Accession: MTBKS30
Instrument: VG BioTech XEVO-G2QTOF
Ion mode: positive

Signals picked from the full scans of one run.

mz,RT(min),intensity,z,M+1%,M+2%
433.147,3.79,8.7e3,1,16,11
412.218,3.79,8.5e3,1,21,-
224.164,3.79,7.9e3,1,10,-
295.102,3.79,4.5e3,-,-,-
147.043,3.79,2.2e3,-,-,-
440.249,3.79,2.2e3,-,-,-
259.080,3.79,2.0e3,-,-,-
427.146,3.79,1.7e3,-,-,-
448.103,3.79,1.5e3,-,-,-
179.070,3.79,1.4e3,-,-,-
163.060,3.79,1.1e3,-,-,-
97.028,3.79,9.6e2,-,-,-
127.038,3.79,7.5e2,-,-,-
241.070,3.79,7.3e2,-,-,-
174.075,3.79,6.2e2,-,-,-
284.127,3.86,3.1e4,-,-,-
446.181,3.86,9.9e3,1,21,-
572.270,3.86,8.1e2,-,-,-
135.117,3.86,7.8e2,-,-,-
1093.386,3.87,4.3e3,-,-,-
1095.388,3.87,1.1e3,-,-,-
572.275,3.87,1.0e3,-,-,-
1043.394,3.87,5.4e2,-,-,-
648.212,3.89,6.6e4,1,35,13
624.284,3.91,1.4e3,1,27,-
314.138,3.93,3.2e4,1,19,-
514.148,3.93,2.3e3,1,23,-
951.381,3.93,1.6e3,-,-,-
588.267,3.93,6.1e2,-,-,-
476.191,3.97,5.0e3,1,35,-
191.142,3.97,8.1e2,-,-,-
206.081,3.99,1.7e3,-,-,-
834.279,3.99,9.6e2,1,35,24
177.053,3.99,7.9e2,-,-,-
344.149,4.00,1.9e4,1,22,1
544.157,4.00,1.5e3,-,-,-
252.087,4.00,1.0e3,-,-,-
177.055,4.00,8.7e2,-,-,-
274.107,4.00,6.9e2,-,-,-
652.239,4.02,1.1e3,-,-,-
284.128,4.03,1.5e4,1,18,-
446.181,4.03,1.0e4,1,33,-
484.136,4.03,5.8e2,-,-,-
219.102,4.03,5.2e2,-,-,-
777.256,4.05,6.5e3,1,38,-
226.178,4.05,6.7e2,-,-,-
572.275,4.05,5.7e2,1,51,-
477.195,4.09,4.3e3,-,-,-
630.198,4.09,1.8e3,-,-,-
195.138,4.09,1.0e3,-,-,-
182.189,4.09,7.4e2,-,-,-
251.139,4.09,6.0e2,-,-,-
606.274,4.11,1.8e4,-,-,-
211.168,4.11,5.4e2,-,-,-
449.108,4.12,1.4e4,1,20,5
191.144,4.12,1.1e3,1,15,-
209.153,4.12,1.1e3,-,-,-
588.266,4.12,5.5e2,-,-,-
666.225,4.14,8.5e2,1,21,-
314.139,4.16,6.0e3,1,20,-
506.203,4.19,7.0e3,1,26,-
344.149,4.19,4.7e3,1,22,-
158.961,4.19,9.1e2,-,-,-
111.020,4.19,5.6e2,-,-,-
850.268,4.22,5.6e2,-,-,-
650.217,4.24,5.5e2,-,-,-
630.201,4.25,1.1e4,1,36,-
648.211,4.25,3.5e3,-,-,-
952.999,4.25,6.7e2,-,-,-
636.240,4.25,5.6e2,1,56,-
652.231,4.26,6.8e2,-,-,-
653.251,4.26,5.2e2,1,50,-
953.407,4.27,7.3e2,-,-,-
953.209,4.27,7.2e2,-,-,-
209.153,4.29,4.4e3,1,11,-
371.207,4.29,9.8e2,1,31,-
236.143,4.29,6.4e2,-,-,-
609.163,4.30,1.2e3,1,42,-
493.186,4.30,6.1e2,-,-,-
627.177,4.31,1.6e3,-,-,-
664.207,4.31,1.5e3,-,-,-
609.174,4.31,1.2e3,-,-,-
254.154,4.31,9.8e2,1,21,-
650.226,4.32,7.6e2,-,-,-
834.275,4.33,3.9e3,1,40,12
666.226,4.33,1.3e3,-,-,-
483.200,4.34,2.3e3,1,30,-
298.108,4.34,2.1e3,-,-,-
511.197,4.34,1.3e3,-,-,-
133.100,4.34,8.6e2,-,-,-
314.139,4.39,6.8e2,-,-,-
778.264,4.39,5.7e2,-,-,-
777.251,4.39,1.8e3,-,-,-
646.195,4.39,1.5e3,1,35,-
646.213,4.41,8.6e2,-,-,-
1019.425,4.44,1.0e3,-,-,-
209.153,4.45,3.5e3,1,17,-
583.224,4.48,6.7e2,-,-,-
630.202,4.51,2.5e4,-,-,-
433.111,4.51,5.7e2,-,-,-
648.213,4.53,4.6e4,1,35,13
191.143,4.53,8.7e3,1,11,-
1018.413,4.53,7.7e3,1,46,28
133.101,4.53,4.7e3,1,8,-
409.162,4.53,4.4e3,-,-,-
636.245,4.53,3.4e3,-,-,-
416.264,4.53,1.4e3,-,-,-
594.310,4.53,1.3e3,-,-,-
149.132,4.53,5.8e2,-,-,-
672.357,4.53,5.7e2,-,-,-
777.255,4.55,5.1e3,-,-,-
137.095,4.55,2.1e3,-,-,-
371.208,4.55,7.4e2,-,-,-
411.173,4.55,6.0e2,-,-,-
606.263,4.57,1.1e3,-,-,-
834.279,4.60,3.6e3,1,47,17
656.367,4.61,1.9e3,-,-,-
777.255,4.65,4.8e3,1,41,-
566.297,4.65,1.2e3,-,-,-
632.216,4.67,4.0e4,1,34,11
648.212,4.67,3.1e4,1,36,-
630.201,4.67,2.7e4,1,35,-
650.223,4.67,9.7e3,1,25,11
509.180,4.67,3.2e3,1,35,-
590.277,4.68,6.0e2,-,-,-
664.205,4.70,1.4e3,1,35,-
606.275,4.70,1.1e3,-,-,-
643.170,4.72,1.9e3,-,-,-
545.201,4.72,8.8e2,1,41,-
787.320,4.72,8.5e2,-,-,-
527.187,4.72,6.1e2,-,-,-
457.208,4.74,7.5e2,-,-,-
219.174,4.74,6.6e2,-,-,-
648.284,4.74,5.4e2,-,-,-
111.019,4.78,5.4e2,-,-,-
648.212,4.79,1.2e5,1,35,14
1295.414,4.79,2.8e3,1,61,-
761.261,4.81,4.5e3,1,41,-
527.196,4.81,6.2e2,-,-,-
634.243,4.81,6.0e2,-,-,-
834.276,4.83,6.4e3,1,44,14
565.211,4.83,3.8e3,-,-,-
805.317,4.83,1.7e3,1,32,-
690.222,4.85,6.5e3,1,29,-
818.279,4.85,1.1e3,1,42,-
787.307,4.87,1.5e3,-,-,-
777.255,4.91,1.3e4,1,39,15
1105.422,4.91,7.1e2,-,-,-
495.165,4.92,1.1e3,-,-,-
191.143,4.94,2.3e3,-,-,-
439.196,4.94,2.0e3,-,-,-
457.207,4.94,1.6e3,-,-,-
421.188,4.94,8.6e2,-,-,-
133.100,4.94,5.4e2,-,-,-
834.277,4.97,6.8e3,1,43,18
620.253,4.97,2.7e3,-,-,-
630.274,4.97,1.4e3,-,-,-
777.253,5.03,4.8e3,-,-,-
779.264,5.03,7.1e2,-,-,-
219.173,5.04,1.6e3,-,-,-
201.164,5.04,1.1e3,-,-,-
466.675,5.04,1.0e3,1,10,-
607.149,5.06,2.1e4,1,30,-
527.191,5.06,1.7e4,1,27,-
625.160,5.06,9.2e3,1,29,10
545.201,5.06,2.6e3,1,30,6
630.273,5.11,4.9e3,1,41,16
648.285,5.11,1.6e3,-,-,-
632.217,5.13,3.5e4,1,36,12
491.170,5.13,1.1e4,1,29,-
1256.372,5.13,6.3e3,-,-,-
648.176,5.13,5.5e3,1,32,-
481.185,5.13,4.9e3,1,22,-
361.090,5.13,3.0e3,-,-,-
1258.355,5.13,1.0e3,-,-,-
314.139,5.18,2.6e4,-,-,-
1116.333,5.18,7.2e2,-,-,-
239.127,5.20,1.2e3,-,-,-
1017.355,5.22,3.4e3,1,54,18
642.190,5.22,8.9e2,-,-,-
509.181,5.24,4.6e4,1,31,-
761.259,5.26,5.6e3,-,-,-
597.200,5.26,1.2e3,-,-,-
763.268,5.26,6.5e2,-,-,-
690.215,5.26,6.0e2,-,-,-
591.154,5.30,3.5e4,1,31,11
609.165,5.30,1.1e4,1,28,-
1137.369,5.30,6.2e3,1,56,-
818.284,5.30,1.3e3,-,-,-
511.197,5.32,1.3e4,1,32,-
493.187,5.32,6.3e3,1,30,-
483.203,5.32,3.0e3,1,30,-
465.194,5.32,1.4e3,1,29,-
630.275,5.34,3.2e3,-,-,-
737.341,5.34,1.6e3,-,-,-
513.211,5.34,6.2e2,-,-,-
650.193,5.36,1.6e3,1,16,-
553.249,5.36,1.3e3,-,-,-
552.244,5.36,7.0e2,-,-,-
725.378,5.38,2.0e3,1,33,-
219.174,5.38,6.9e2,1,13,29
201.163,5.42,6.8e2,-,-,-
565.210,5.44,1.3e3,-,-,-
137.132,5.46,3.0e3,-,-,-
295.102,5.46,2.4e3,-,-,-
466.267,5.46,2.0e3,1,19,-
494.296,5.46,1.7e3,-,-,-
259.084,5.46,1.0e3,-,-,-
145.049,5.46,5.7e2,-,-,-
527.191,5.49,3.8e4,1,30,6
545.201,5.49,1.1e4,1,27,6
568.227,5.49,8.9e2,-,-,-
1170.328,5.49,5.8e2,-,-,-
625.159,5.53,1.8e4,1,30,7
1151.343,5.53,6.4e3,1,48,22
607.147,5.53,3.3e3,-,-,-
1249.315,5.53,3.2e3,1,54,17
666.184,5.53,2.2e3,1,31,-
1053.378,5.53,1.3e3,1,34,-
499.200,5.53,8.5e2,-,-,-
568.216,5.53,5.8e2,-,-,-
509.181,5.58,7.1e3,-,-,-
233.190,5.58,6.7e2,-,-,-
672.210,5.59,2.1e3,1,45,-
625.253,5.60,4.0e3,1,31,-
643.263,5.62,1.4e3,-,-,-
674.226,5.63,3.9e3,1,25,6
588.266,5.67,1.2e3,-,-,-
158.960,5.67,5.4e2,-,-,-
1289.171,5.68,9.4e2,3,191,-
967.625,5.68,6.2e2,2,68,-
967.873,5.68,5.4e2,-,-,-
626.262,5.69,8.8e2,1,20,-
509.181,5.71,2.4e4,1,31,-
527.192,5.71,1.4e4,1,29,14
491.170,5.71,3.4e3,-,-,-
463.178,5.71,8.7e2,1,29,-
492.164,5.71,5.8e2,-,-,-
636.320,5.72,4.2e3,1,35,15
544.214,5.72,1.4e3,-,-,-
565.146,5.72,1.2e3,-,-,-
618.313,5.72,5.6e2,-,-,-
333.087,5.72,5.6e2,2,43,-
690.222,5.77,3.3e3,1,40,-
672.212,5.77,6.9e2,-,-,-
597.201,5.80,3.5e3,-,-,-
493.185,5.82,5.4e2,-,-,-
609.166,5.84,4.4e4,1,31,11
483.202,5.84,2.5e4,1,32,-
1137.365,5.84,2.0e4,1,66,27
511.197,5.84,8.6e3,1,25,6
529.208,5.84,7.6e3,-,-,-
1119.357,5.84,6.0e3,1,58,23
1039.399,5.84,1.3e3,1,60,-
1217.341,5.84,1.2e3,-,-,-
674.228,5.84,6.9e2,-,-,-
1219.320,5.84,6.6e2,-,-,-
497.237,5.87,4.4e3,-,-,-
249.185,5.87,2.9e3,-,-,-
650.192,5.87,2.2e3,-,-,-
1021.384,5.87,1.2e3,-,-,-
648.287,5.87,9.3e2,-,-,-
747.143,5.89,6.5e2,-,-,-
632.287,5.93,5.8e2,-,-,-
690.223,5.95,1.5e3,1,35,-
203.179,5.95,9.5e2,1,18,-
643.391,5.95,7.8e2,-,-,-
564.208,5.95,6.5e2,-,-,-
563.195,5.96,2.5e3,-,-,-
909.456,5.97,5.7e2,-,-,-
600.293,5.99,9.5e2,-,-,-
662.265,5.99,7.5e2,1,34,28
158.002,5.99,5.4e2,-,-,-
509.181,6.03,4.1e4,1,30,6
491.170,6.03,1.1e4,1,25,-
544.218,6.03,5.4e3,1,33,5
565.148,6.03,2.4e3,-,-,-
572.248,6.03,1.7e3,-,-,-
1070.404,6.03,8.9e2,1,58,-
527.192,6.08,1.1e3,1,32,-
527.182,6.10,7.4e2,-,-,-
628.256,6.10,6.5e2,-,-,-
158.961,6.12,5.9e2,-,-,-
497.218,6.16,7.5e2,1,23,-
532.254,6.16,8.0e2,1,32,-
560.285,6.16,6.0e2,-,-,-
625.257,6.17,1.0e3,1,35,-
553.184,6.17,6.8e2,-,-,-
515.226,6.17,5.5e2,1,34,-
226.180,6.21,6.3e2,-,-,-
511.197,6.21,5.4e3,1,21,6
567.162,6.21,7.2e2,-,-,-
546.226,6.21,6.3e2,1,56,-
546.238,6.23,1.2e3,-,-,-
674.227,6.26,8.5e3,1,38,11
707.361,6.30,1.4e3,1,30,-
707.367,6.31,1.4e3,1,30,-
509.181,6.33,2.0e4,1,30,5
572.250,6.33,1.2e3,-,-,-
1071.398,6.33,6.4e2,1,60,-
544.218,6.36,4.0e3,1,31,7
565.145,6.36,1.6e3,1,44,15
1091.330,6.36,6.3e2,1,59,40
219.172,6.36,6.3e2,-,-,-
603.190,6.39,1.5e3,-,-,-
585.181,6.41,6.1e2,-,-,-
654.273,6.43,5.9e2,-,-,-
594.252,6.44,9.3e2,1,50,11
674.227,6.45,4.8e3,-,-,-
672.282,6.45,6.9e2,-,-,-
625.255,6.45,3.2e3,1,36,12
626.257,6.46,1.1e3,1,34,-
709.383,6.47,1.3e3,1,36,9
529.200,6.51,8.2e2,1,33,-
589.210,6.51,5.2e2,1,51,-
277.216,6.54,9.4e2,-,-,-
525.273,6.55,1.4e3,-,-,-
158.002,6.55,6.6e2,-,-,-
603.188,6.56,9.8e2,-,-,-
158.961,6.57,5.8e2,-,-,-
325.088,6.60,7.2e2,-,-,-
493.186,6.61,3.7e4,1,31,7
511.196,6.61,6.2e3,1,31,-
1037.378,6.61,2.0e3,-,-,-
549.150,6.61,1.9e3,1,38,-
333.086,6.61,1.2e3,2,31,-
544.219,6.61,8.3e2,1,22,-
556.257,6.61,5.9e2,-,-,-
527.191,6.63,6.7e4,1,34,6
509.181,6.63,5.0e3,1,24,-
1021.382,6.63,1.5e3,1,39,-
565.146,6.63,9.3e2,-,-,-
1053.368,6.63,8.3e2,-,-,-
467.243,6.68,3.2e3,1,30,-
495.201,6.74,1.1e3,-,-,-
158.003,6.79,7.2e2,-,-,-
509.181,6.85,1.6e3,1,25,-
586.224,6.85,6.4e2,-,-,-
607.163,6.86,5.2e2,-,-,-
112.017,6.89,7.2e2,-,-,-
441.300,6.90,8.5e2,1,28,-
671.343,6.91,1.1e3,1,46,-
689.354,6.91,7.4e2,-,-,-
423.289,6.93,5.7e2,1,25,-
675.276,6.96,6.0e2,1,30,-
158.002,7.01,6.8e2,-,-,-
157.999,7.08,6.6e2,-,-,-
184.169,7.29,7.2e2,1,13,-
177.054,7.46,2.3e3,1,17,-
149.022,7.46,1.8e3,1,13,-
326.086,7.70,1.1e3,-,-,-
511.196,7.72,8.1e4,1,33,7
1021.384,7.72,1.2e4,1,59,22
493.185,7.72,4.4e3,1,23,-
325.087,7.72,1.9e3,-,-,-
528.224,7.72,1.7e3,-,-,-
172.168,7.72,1.3e3,-,-,-
552.224,7.72,1.3e3,1,36,-
550.147,7.72,5.4e2,1,58,-
1059.346,7.72,5.2e2,-,-,-
549.153,7.74,2.2e3,1,25,15
304.573,7.74,7.8e2,2,33,-
316.101,7.74,5.2e2,-,-,-
183.080,8.09,1.1e3,1,19,-
431.219,8.12,6.1e2,-,-,-
184.985,8.12,5.6e2,-,-,-
224.164,8.35,5.5e2,1,21,-
184.984,8.35,5.8e2,-,-,-
353.268,8.39,1.6e3,-,-,-
518.319,8.52,8.4e2,-,-,-
518.326,8.53,1.1e3,1,22,7
184.984,8.57,6.0e2,-,-,-
90.506,8.80,5.3e2,-,-,-
224.164,8.95,6.2e2,-,-,-
478.293,9.09,1.4e3,1,26,-
520.341,9.15,2.2e3,1,36,-
353.270,9.19,2.1e3,-,-,-
261.222,9.19,6.0e2,-,-,-
224.164,9.24,5.8e2,-,-,-
224.162,9.32,5.4e2,-,-,-
184.985,9.39,7.3e2,-,-,-
224.165,9.44,7.1e2,-,-,-
354.409,9.61,7.6e2,-,-,-
224.163,9.65,7.3e2,-,-,-
224.169,9.67,5.2e2,-,-,-
224.165,9.78,6.0e2,-,-,-
139.987,9.85,5.3e2,-,-,-
90.505,9.99,6.2e2,-,-,-
184.985,10.08,9.2e2,-,-,-
149.023,10.10,6.8e2,-,-,-
139.987,10.16,6.8e2,-,-,-
142.122,10.23,5.2e2,-,-,-
283.264,10.24,5.2e2,-,-,-
224.164,10.32,9.0e2,-,-,-
224.164,10.37,8.2e2,-,-,-
90.504,10.45,5.5e2,-,-,-
111.521,10.46,5.2e2,-,-,-
639.251,10.50,5.8e2,-,-,-
639.242,10.51,6.6e2,-,-,-
184.986,10.58,8.0e2,-,-,-
